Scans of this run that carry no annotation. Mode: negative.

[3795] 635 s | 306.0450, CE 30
[174.0242,999];
[175.0192,986];
[288.0335,659];
[289.0324,253];
[287.0396,253];
[131.0125,197];
[262.0382,177];
[173.0268,128];
[130.0151,123];
[244.0292,97];
[263.0351,85];
[220.9829,78];
[181.0083,65];
[154.9915,60];
[245.0229,54];
[243.0307,53];
[219.0268,52];
[266.9837,50];
[218.0310,43]

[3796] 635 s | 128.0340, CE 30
[128.0344,999];
[72.1577,626];
[63.6198,337];
[99.2785,330]

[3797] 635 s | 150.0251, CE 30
[105.0157,999];
[104.0196,545];
[130.9909,149];
[130.0166,89];
[68.9942,42]

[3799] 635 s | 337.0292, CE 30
[232.9824,999];
[213.0140,697];
[193.0075,525];
[204.9881,310];
[252.9899,303];
[166.9917,162];
[72.0787,152];
[257.0066,149];
[186.9994,145];
[237.0002,142];
[296.9961,101];
[173.0010,100];
[126.0716,85];
[176.8096,81];
[118.0227,80]

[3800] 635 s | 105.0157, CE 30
[55.0527,999];
[72.9484,999];
[55.9667,918];
[78.0450,882];
[90.9353,881];
[105.0168,856];
[68.0224,853];
[83.0286,848];
[103.0235,839];
[79.8689,802];
[89.0511,790];
[86.8690,767];
[51.9430,718];
[102.8610,703]

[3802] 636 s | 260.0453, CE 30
[130.0165,999];
[129.0197,591];
[217.0326,281];
[131.0122,264];
[243.0305,137];
[216.0388,103];
[218.0310,103];
[174.9971,98];
[260.0468,85];
[242.0347,66];
[154.9912,62];
[128.0234,56]

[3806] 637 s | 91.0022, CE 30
[70.3483,999];
[80.1955,221];
[62.4311,217];
[59.7915,207]

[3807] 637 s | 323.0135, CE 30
[219.0049,999];
[198.9981,935];
[239.0102,283];
[242.9858,279];
[262.9947,241];
[178.9927,126];
[214.9942,120];
[216.9904,116];
[282.9778,110];
[192.9898,94];
[259.0192,83];
[78.9574,76];
[319.0202,68];
[303.0086,60];
[72.9520,59];
[222.9812,54];
[200.0006,54]

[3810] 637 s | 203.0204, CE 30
[158.0108,999];
[157.0151,335];
[130.0152,177];
[129.0198,82];
[182.9856,66]

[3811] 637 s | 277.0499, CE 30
[131.0123,999];
[192.9875,779];
[145.0284,463];
[130.0153,319];
[212.9959,185];
[233.0424,179];
[144.0312,131];
[216.9907,121];
[232.0484,117];
[236.9968,93];
[146.0108,48];
[277.0538,47];
[257.0066,44];
[259.0390,41]

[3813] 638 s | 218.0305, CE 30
[218.0310,999];
[87.0051,60];
[173.0243,30];
[172.0277,25];
[86.0084,22];
[200.0193,15];
[198.9983,13];
[170.9857,11];
[201.0158,9];
[178.9904,9];
[131.0122,7];
[71.9645,6];
[144.0313,6];
[112.9848,6];
[130.0152,6];
[68.9942,5];
[145.0284,5]

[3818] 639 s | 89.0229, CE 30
[89.0233,999];
[60.9915,37]

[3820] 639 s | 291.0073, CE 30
[186.9971,999];
[207.0045,454];
[130.0151,314];
[131.0122,259];
[166.9917,141];
[230.9882,139];
[145.0284,125];
[250.9942,114];
[227.0112,113];
[210.9818,103];
[270.9796,94];
[245.0266,83];
[204.9880,75];
[244.0256,71];
[218.0310,69];
[129.0198,66];
[262.0385,62];
[217.0328,60];
[144.0313,55];
[261.0436,55];
[174.0221,50];
[280.0568,45]

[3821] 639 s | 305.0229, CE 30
[174.0239,999];
[287.0388,589];
[175.0190,534];
[173.0270,436];
[288.0334,426];
[130.0165,167];
[220.9831,161];
[181.0080,160];
[262.0374,149];
[286.0413,136];
[264.9890,132];
[244.9823,121];
[131.0123,112];
[201.0131,112];
[154.9915,106];
[244.0292,95];
[261.0436,92];
[224.9971,77];
[243.0307,75];
[216.9904,70];
[192.9873,60];
[204.9908,49]

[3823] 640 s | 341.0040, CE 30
[236.9970,999];
[216.9875,679];
[257.0042,156];
[280.9837,98];
[260.9796,75];
[277.0101,56];
[217.9913,42];
[232.9857,41]

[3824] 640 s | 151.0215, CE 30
[105.0158,999];
[104.0195,140];
[130.9909,128]

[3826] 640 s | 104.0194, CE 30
[70.4436,999];
[97.7226,445];
[72.2235,282];
[78.3289,276];
[87.7184,261];
[54.7809,258];
[53.2390,238]

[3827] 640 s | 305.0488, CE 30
[174.0241,999];
[287.0392,496];
[175.0193,491];
[173.0269,409];
[288.0337,409];
[220.9830,175];
[130.0163,159];
[201.0133,157];
[181.0081,142];
[262.0384,136];
[131.0122,130];
[286.0406,125];
[261.0421,121];
[264.9923,99];
[244.0292,99];
[243.0307,89];
[244.9829,69];
[192.9898,66];
[154.9915,65];
[224.9971,63];
[216.9904,57];
[218.0310,46]

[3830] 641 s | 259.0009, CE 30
[129.0198,999];
[174.9974,827];
[130.0152,823];
[154.9914,279];
[216.0388,253];
[217.0329,191];
[128.0235,183];
[242.0345,176];
[238.9922,113];
[195.0042,107];
[218.9868,106];
[59.0124,103];
[192.9898,91];
[198.9983,82];
[146.9372,72];
[131.0123,62];
[241.0378,52];
[198.1490,41];
[190.9940,40]

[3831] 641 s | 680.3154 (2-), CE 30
[697.3621,999];
[313.1308,762];
[530.2363,739];
[627.2549,393];
[698.3619,299];
[355.2332,252];
[715.3700,250];
[130.0856,201];
[531.2354,173];
[645.2633,141];
[671.3713,140];
[628.2566,99];
[314.1321,97];
[716.3638,70];
[184.0726,69];
[699.3594,66];
[1336.4103,63];
[128.0344,63];
[641.6561,57];
[410.1507,57];
[629.2585,56];
[384.1632,56]

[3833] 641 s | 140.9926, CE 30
[67.5776,999];
[68.7752,964];
[66.9585,890]

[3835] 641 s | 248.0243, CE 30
[202.0194,999];
[218.0307,992];
[174.0240,788];
[203.0143,623];
[175.0190,608];
[219.0265,559];
[228.9900,396];
[130.9907,381];
[217.0328,376];
[130.0162,251];
[118.9915,226];
[206.9874,183];
[226.9917,159];
[201.0212,155];
[180.9876,154];
[182.9878,139];
[209.0018,137];
[176.9970,133];
[188.9968,125];
[115.0202,124];
[220.0295,116];
[178.9904,114]

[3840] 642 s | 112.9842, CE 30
[68.9942,999];
[112.9837,44]

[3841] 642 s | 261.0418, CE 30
[130.0166,999];
[131.0122,638];
[129.0198,280];
[218.0310,258];
[217.0327,173];
[261.0396,115];
[243.0307,101];
[244.0256,94]

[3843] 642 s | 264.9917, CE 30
[112.9836,999];
[68.9942,503];
[131.0121,59];
[244.9824,56];
[204.9908,53];
[218.0318,47];
[219.0274,46];
[194.9885,45];
[224.9967,43];
[216.9881,40];
[133.0163,40]

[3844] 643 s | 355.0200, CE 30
[231.0046,999];
[210.9991,563];
[204.9887,259];
[251.0131,238];
[270.9796,159];
[254.9902,122];
[274.9967,114];
[232.0072,87];
[63.0329,60];
[87.0067,55];
[232.9823,51];
[108.9897,46]

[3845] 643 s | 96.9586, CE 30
[96.9584,999];
[78.9574,609];
[79.9556,44]

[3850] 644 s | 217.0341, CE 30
[217.0328,999];
[87.0049,61];
[86.0085,55];
[172.0275,45];
[200.0195,33];
[199.0223,18];
[197.0031,17];
[144.0313,15];
[152.9959,14];
[171.0302,12];
[176.9970,11];
[130.0152,9];
[58.0815,7];
[73.0277,7];
[89.1149,6];
[211.8067,6];
[146.9862,6]

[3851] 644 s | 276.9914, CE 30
[131.0123,999];
[192.9875,839];
[145.0284,462];
[130.0153,381];
[233.0429,247];
[144.0314,145];
[236.9967,133];
[212.9965,125];
[232.0475,123];
[216.9902,95];
[258.0414,68];
[259.0390,54];
[256.9831,41]

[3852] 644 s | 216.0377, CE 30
[216.0384,999];
[86.0085,94];
[197.0031,73];
[176.9948,54];
[85.0125,50];
[166.9917,49];
[152.9959,45];
[194.9862,40];
[199.0249,40];
[87.0051,34];
[198.0273,31];
[156.9890,29];
[59.0120,28];
[171.1024,28];
[109.9042,23];
[82.9132,21]

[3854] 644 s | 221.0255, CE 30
[175.0190,999];
[154.9912,485];
[174.0241,348];
[185.8739,264];
[103.9190,217];
[71.0804,155];
[131.0123,142];
[89.0033,140];
[180.9899,131];
[137.0004,126];
[113.0007,125];
[92.9947,108];
[87.9237,105];
[176.0184,96];
[157.0077,74];
[115.9193,72];
[192.9898,72];
[134.8926,64];
[177.8421,58];
[176.9479,58];
[144.9158,49]

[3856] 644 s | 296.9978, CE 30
[112.9837,999];
[68.9943,533];
[256.9831,114];
[162.9977,71];
[276.9883,71];
[193.0076,52];
[236.9968,41]

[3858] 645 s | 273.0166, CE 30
[169.0076,999];
[232.9814,999];
[189.0136,653];
[212.9988,428];
[252.9899,413];
[130.0152,353];
[204.9881,288];
[143.0348,278];
[192.9898,277];
[208.9846,229];
[144.0313,177];
[129.0198,174];
[231.0515,160];
[230.0520,158];
[188.0002,153];
[92.9947,127];
[248.8097,126]

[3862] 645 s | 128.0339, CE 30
[70.4413,999];
[128.0330,748];
[97.7162,340];
[124.9010,295];
[69.9460,265]

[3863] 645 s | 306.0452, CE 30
[175.0191,999];
[174.0242,848];
[288.0334,686];
[287.0400,267];
[289.0327,243];
[131.0125,180];
[262.0382,145];
[244.0258,136];
[130.0166,133];
[173.0268,113];
[263.0351,90];
[266.9879,85];
[245.0229,65];
[220.9829,58];
[218.0310,57];
[216.9904,55];
[261.0436,54];
[202.9928,46];
[264.9882,46];
[181.0083,43];
[243.0307,41]

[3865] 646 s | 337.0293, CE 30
[232.9823,999];
[193.0068,552];
[213.0134,514];
[204.9881,305];
[252.9899,231];
[257.0066,179];
[186.9969,159];
[166.9917,128];
[72.0787,99];
[231.0082,86];
[234.2728,82];
[188.9969,75];
[303.3441,74];
[77.9346,70]

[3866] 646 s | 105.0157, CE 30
[72.9496,999];
[67.8583,880];
[65.9575,859];
[60.7092,817];
[90.2443,806];
[69.2903,793];
[51.1258,779]

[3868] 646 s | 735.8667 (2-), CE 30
[379.1977,999];
[396.2249,636];
[1009.4822,533];
[694.3339,527];
[504.2305,517];
[1039.4879,373];
[694.8408,338];
[703.3406,322];
[1010.4859,320];
[504.7343,222];
[164.0708,203];
[325.1884,176];
[380.2018,173];
[1040.4762,169];
[361.1872,167];
[703.8366,156];
[695.3420,153];
[709.8435,148];
[226.1184,138];
[709.3415,132];
[519.2365,123];
[977.4671,118]

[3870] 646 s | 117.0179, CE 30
[73.0277,999];
[99.9243,297];
[54.0779,235];
[74.9729,198]

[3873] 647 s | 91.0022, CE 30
[70.3472,999];
[63.6926,397];
[62.4610,363];
[85.9117,358];
[59.6807,348];
[87.5263,329];
[67.9071,320]

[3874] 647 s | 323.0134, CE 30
[219.0052,999];
[198.9981,885];
[262.9947,231];
[239.0098,230];
[242.9876,166];
[192.9898,160];
[254.9864,137];
[216.9904,133];
[178.9927,112];
[222.9812,103];
[282.9778,98];
[197.0005,82];
[214.9942,81];
[212.9988,71];
[243.7619,71];
[129.0865,69]

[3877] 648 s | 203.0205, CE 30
[158.0108,999];
[157.0152,349];
[130.0166,179];
[129.0197,67];
[182.9855,51]

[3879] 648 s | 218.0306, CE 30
[218.0310,999];
[87.0050,55];
[173.0244,38];
[172.0271,27];
[86.0084,21];
[200.0184,20];
[198.9983,13];
[201.0158,12];
[170.9857,10];
[178.9926,9];
[144.0313,9];
[130.0166,8];
[131.0122,8];
[145.0284,7];
[112.9848,6]

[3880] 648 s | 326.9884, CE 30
[242.9874,999];
[243.9894,44];
[203.0121,43]

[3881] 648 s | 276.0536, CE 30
[131.0123,999];
[130.0154,708];
[192.9875,488];
[145.0283,460];
[144.0315,394];
[232.0477,239];
[233.0428,175];
[276.0549,94];
[258.0414,83];
[212.9959,81];
[231.0515,73];
[254.9864,72];
[216.9904,65];
[236.9968,58];
[129.0198,55];
[244.0256,52];
[143.0364,47]

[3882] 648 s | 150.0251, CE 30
[105.0159,999];
[104.0196,761];
[131.0123,240];
[130.0152,201];
[72.9508,77];
[130.1165,62];
[79.0459,60]

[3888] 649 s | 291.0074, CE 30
[186.9969,999];
[207.0041,464];
[131.0125,331];
[130.0151,326];
[145.0284,210];
[230.9882,184];
[204.9880,177];
[166.9917,123];
[210.9992,121];
[218.0310,113];
[244.0292,111];
[270.9796,96];
[227.0112,85];
[217.0328,77];
[245.0230,69];
[291.0055,68];
[248.0594,68];
[247.0619,67];
[129.0198,65];
[90.0089,64];
[192.9898,62];
[243.0271,59]

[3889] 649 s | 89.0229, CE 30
[89.0232,999];
[59.0124,45];
[71.0128,44];
[53.9412,38];
[77.0578,36]

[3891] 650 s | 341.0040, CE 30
[236.9968,999];
[216.9875,726];
[257.0024,159];
[260.9796,83];
[232.9823,63];
[280.9837,60];
[238.0001,49];
[240.9881,49];
[254.9902,44]

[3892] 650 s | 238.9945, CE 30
[170.9857,999];
[198.9823,896];
[218.9863,801];
[154.9914,745];
[174.9975,437];
[132.9901,434];
[108.9897,416];
[238.9957,302];
[178.9927,264];
[195.1386,149];
[220.0264,145];
[221.0235,140];
[190.9915,124];
[107.0118,102];
[146.9846,102];
[199.9872,98];
[194.9113,89];
[190.1605,87];
[183.9117,85];
[92.9947,80]

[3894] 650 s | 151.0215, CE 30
[105.0157,999];
[104.0195,175];
[130.9923,147];
[72.1066,77];
[151.0192,54]

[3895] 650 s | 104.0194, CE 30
[71.7773,999];
[60.5498,531]

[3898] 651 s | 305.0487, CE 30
[174.0243,999];
[287.0391,438];
[288.0339,431];
[175.0192,415];
[173.0272,331];
[220.9827,169];
[262.0385,163];
[130.0153,162];
[286.0411,142];
[131.0120,134];
[244.9836,119];
[201.0133,119];
[244.0264,114];
[261.0436,102];
[181.0083,98];
[264.9882,92];
[224.9971,71];
[154.9915,69];
[243.0307,50];
[216.9873,40]

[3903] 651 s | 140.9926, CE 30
[88.4335,999];
[133.3881,975];
[123.6565,962];
[73.5622,951];
[50.6359,888];
[61.2253,854]

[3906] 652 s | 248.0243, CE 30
[218.0305,999];
[202.0194,806];
[130.9909,750];
[174.0239,549];
[219.0262,540];
[175.0188,463];
[203.0148,449];
[228.9900,349];
[180.9896,266];
[217.0323,225];
[173.0262,214];
[168.9887,198];
[130.0152,181];
[176.9970,172];
[226.9950,143];
[115.0190,129];
[78.9574,126];
[206.9874,126];
[201.0212,116];
[182.9878,107];
[220.0295,105];
[112.9837,102]

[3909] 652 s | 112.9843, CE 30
[68.9942,999];
[70.7316,54];
[112.9837,49]

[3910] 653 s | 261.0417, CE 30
[130.0166,999];
[131.0122,580];
[218.0308,270];
[129.0198,270];
[217.0326,166];
[261.0429,102];
[243.0306,98];
[244.0256,86];
[219.0260,44]

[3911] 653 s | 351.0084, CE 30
[246.9987,999];
[226.9949,774];
[219.0266,555];
[218.0310,344];
[267.0044,275];
[198.9983,211];
[206.9874,193];
[314.0318,152];
[197.0031,127];
[187.0163,112];
[332.0418,108];
[72.9538,93];
[181.1794,83];
[62.9319,73];
[79.8878,73]

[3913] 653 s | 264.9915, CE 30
[112.9837,999];
[68.9943,451];
[130.9908,108];
[194.9890,92];
[264.9905,80];
[244.9829,64];
[219.0262,55];
[133.0164,45];
[216.9895,42]

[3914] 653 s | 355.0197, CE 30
[231.0049,999];
[210.9993,616];
[251.0136,310];
[204.9877,215];
[270.9796,156];
[274.9966,135];
[254.9864,100];
[242.9840,66];
[323.7250,60];
[223.8173,56];
[212.0028,54];
[190.9915,53];
[234.9818,51];
[232.0072,47];
[150.1778,45];
[70.8909,43];
[55.9282,41]

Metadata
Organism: Homo sapiens
Mass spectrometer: Agilent 6545 QTOF
Sample: extract: 80% methanol; genotype: control (empty vector); material: breast cancer cells; strain: MDA-MB-231; chromatography: Reversed phase; Agilent InfityLab Poroshell 120 SB-C18 (100 x 2.1mm, 2.7um)
Title: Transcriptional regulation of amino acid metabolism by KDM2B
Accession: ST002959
